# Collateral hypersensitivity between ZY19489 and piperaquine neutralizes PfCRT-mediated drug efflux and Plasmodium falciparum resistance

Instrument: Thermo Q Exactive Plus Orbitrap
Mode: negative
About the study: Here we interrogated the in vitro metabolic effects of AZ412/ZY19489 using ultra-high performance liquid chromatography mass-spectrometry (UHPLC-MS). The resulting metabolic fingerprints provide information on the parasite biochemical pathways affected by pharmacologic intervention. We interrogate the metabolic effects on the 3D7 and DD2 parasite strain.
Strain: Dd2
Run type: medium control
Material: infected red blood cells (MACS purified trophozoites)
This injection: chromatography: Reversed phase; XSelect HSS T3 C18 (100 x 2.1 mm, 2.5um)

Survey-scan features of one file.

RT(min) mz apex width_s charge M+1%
21.82 355.297 5.7e5 6 1 22
21.82 452.387 2.5e5 9 1 29
21.82 616.499 2.5e5 5 1 36
21.82 390.249 1.3e5 5 - -
21.82 364.287 1.2e5 9 - -
21.82 515.362 9.1e4 15 - -
21.82 409.272 7.7e4 7 - -
21.82 389.253 6.5e4 4 - -
21.82 561.447 6.4e4 9 1 47
21.83 517.440 5.0e5 9 1 29
21.83 307.195 3.4e5 5 1 17
21.83 401.302 3.2e5 8 1 30
21.83 271.228 2.6e5 9 1 19
21.83 418.292 1.1e5 6 - -
21.83 537.426 1.1e5 11 - -
21.83 349.250 9.7e4 6 - -
21.83 313.239 7.2e4 16 - -
21.84 787.698 2.5e5 9 1 51
21.84 337.287 1.1e5 7 - -
21.85 339.200 4.1e5 8 1 21
21.85 331.268 1.4e5 62 - -
21.86 420.276 1.9e5 6 1 34
21.86 334.239 1.1e5 8 - -
21.86 481.365 1.0e5 11 - -
21.86 407.269 9.7e4 8 - -
21.86 413.249 9.4e4 29 - -
21.86 459.324 7.9e4 10 - -
21.87 286.239 3.1e5 6 1 19
21.87 528.475 2.5e5 6 1 30
21.87 389.292 1.8e5 9 1 21
21.88 504.431 8.3e4 7 - -
21.88 489.278 9.3e4 5 - -
21.88 554.454 8.6e4 6 - -
21.88 416.283 7.9e4 9 - -
21.88 558.421 6.5e4 87 - -
21.89 459.336 3.0e5 6 1 32
21.90 487.262 7.4e4 4 - -
21.91 533.415 4.3e5 6 1 30
21.91 411.252 2.7e5 31 1 15
21.91 855.790 2.7e5 5 1 53
21.91 523.378 2.0e5 7 1 23
21.91 485.350 1.7e5 8 1 34
21.91 877.771 1.1e5 4 1 63
21.91 394.263 8.2e4 18 - -
21.92 509.394 5.9e5 7 1 24
21.92 443.386 4.6e5 9 1 26
21.92 460.376 2.4e5 8 1 22
21.92 397.380 2.3e5 9 1 26
21.92 532.419 2.3e5 6 - -
21.92 773.682 1.5e5 6 1 46
21.92 394.289 1.2e5 86 - -
21.92 441.406 9.3e4 6 - -
21.92 825.779 7.9e4 6 1 61
21.92 544.389 6.7e4 6 - -
21.92 540.402 6.7e4 17 - -
21.92 561.407 6.6e4 6 - -
21.93 463.368 8.1e4 9 - -
21.96 433.388 3.3e5 12 - -
21.96 395.364 2.3e5 7 - -
21.96 357.313 1.8e5 9 - -
21.96 449.339 1.3e5 6 1 27
21.96 468.362 9.7e4 12 - -
21.96 452.339 7.6e4 22 - -
21.96 453.407 6.7e4 7 - -
21.97 338.271 2.4e5 7 1 23
21.97 381.233 2.2e5 5 1 18
21.97 485.433 1.6e5 14 1 30
21.97 806.737 1.2e5 5 1 57
21.97 417.334 1.0e5 19 - -
21.97 373.271 8.4e4 9 - -
21.97 339.291 8.4e4 6 - -
21.98 425.267 1.7e5 8 1 23
21.99 272.223 4.4e5 5 1 17
21.99 266.213 1.8e5 7 - -
21.99 540.439 9.6e4 18 - -
21.99 478.318 9.6e4 5 1 31
22.00 424.344 4.0e5 8 1 26
22.00 416.312 2.6e5 6 1 30
22.00 391.303 1.0e5 72 - -
22.00 509.432 6.6e4 12 - -
22.01 568.507 1.5e5 19 1 35
22.01 442.365 1.3e5 6 - -
22.01 516.394 7.8e4 13 - -
22.02 500.371 1.1e5 11 - -
22.02 507.344 1.1e5 7 1 29
22.02 379.297 9.0e4 8 - -
22.03 470.397 3.7e5 8 1 29
22.03 499.340 9.3e4 6 - -
22.03 792.721 8.4e4 4 1 53
22.04 519.400 1.4e5 5 1 30
22.04 324.255 1.1e5 6 - -
22.04 471.335 7.9e4 6 - -
22.05 745.651 5.7e5 5 1 49
22.05 483.345 4.1e5 6 1 29
22.05 474.397 3.4e5 5 - -
22.05 495.379 3.3e5 6 1 25
22.05 449.352 1.9e5 7 1 25
22.05 518.403 9.1e4 5 - -
22.06 428.314 1.4e5 8 - -
22.06 403.318 1.2e5 22 - -
22.06 473.396 1.2e5 11 - -
22.06 429.370 1.1e5 15 - -
22.06 417.349 6.8e4 7 - -
22.07 459.337 3.3e5 5 1 28
22.07 340.250 8.9e4 13 - -
22.07 389.259 8.1e4 11 - -
22.11 413.303 5.1e5 8 1 23
22.12 297.244 1.5e5 6 1 19
22.12 425.259 1.3e5 5 - -
22.12 533.373 8.4e4 8 - -
22.12 459.325 7.5e4 7 - -
22.13 339.302 2.5e5 7 1 24
22.13 408.313 1.1e5 7 1 27
22.13 335.271 8.8e4 21 - -
22.13 421.321 8.2e4 6 - -
22.13 447.362 7.3e4 6 - -
22.14 529.342 9.5e4 7 1 31
22.14 496.376 6.6e4 5 - -
22.15 359.292 1.2e5 19 - -
22.15 414.287 7.5e4 7 - -
22.17 412.308 1.1e5 13 1 25
22.18 382.298 4.0e5 6 1 24
22.20 478.391 1.2e5 13 1 30
22.21 327.255 1.7e5 15 1 22
22.21 537.392 1.2e5 10 1 30
22.22 346.240 1.5e5 5 1 19
22.22 397.381 8.1e4 7 - -
22.23 469.402 2.7e5 7 1 29
22.23 501.356 1.8e5 6 1 25
22.23 460.377 8.2e4 7 - -
22.24 521.397 1.6e5 7 1 31
22.24 477.311 1.2e5 6 1 22
22.26 433.357 4.4e5 8 1 28
22.27 476.279 2.3e5 6 1 24
22.27 596.575 1.3e5 9 1 40
22.27 500.324 7.9e4 7 - -
22.28 485.361 3.7e5 7 1 26
22.28 393.295 8.8e4 7 - -
22.28 299.260 7.5e4 6 - -
22.29 455.350 2.4e5 9 1 29
22.29 351.222 2.0e5 5 1 18
22.29 555.495 7.1e4 17 - -
22.30 431.305 1.5e5 7 1 25
22.30 465.347 1.2e5 8 1 25
22.31 431.341 2.9e5 11 1 27
22.31 470.397 1.9e5 7 1 30
22.31 514.379 1.4e5 8 1 33
22.31 533.373 9.7e4 7 - -
22.33 317.213 2.0e5 13 1 20
22.33 338.271 1.8e5 6 1 23
22.34 498.355 1.6e5 7 1 23
22.34 474.311 9.1e4 5 - -
22.34 395.365 6.9e4 8 - -
22.35 321.211 3.7e5 5 1 17
22.35 297.244 1.2e5 7 1 20
22.37 415.355 9.7e4 13 - -
22.38 855.790 3.4e5 4 1 52
22.38 523.379 2.7e5 6 1 27
22.38 877.771 1.9e5 5 1 54
22.38 286.239 1.3e5 8 - -
22.38 561.407 9.2e4 6 - -
22.38 463.368 8.3e4 5 - -
22.38 393.295 8.0e4 6 - -
22.38 560.411 6.8e4 6 - -
22.38 823.763 6.7e4 6 1 52
22.38 527.316 6.5e4 5 - -
22.39 533.415 4.1e5 6 1 25
22.39 773.682 3.1e5 6 1 57
22.39 485.350 2.2e5 6 1 27
22.39 532.418 2.0e5 6 - -
22.39 493.400 9.7e4 6 - -
22.39 783.696 8.4e4 4 1 42
22.39 625.337 7.4e4 6 - -
22.40 363.222 3.7e5 5 1 19
22.40 529.342 9.8e4 6 1 31
22.43 414.287 1.8e5 7 - -
22.44 403.318 8.1e4 7 - -
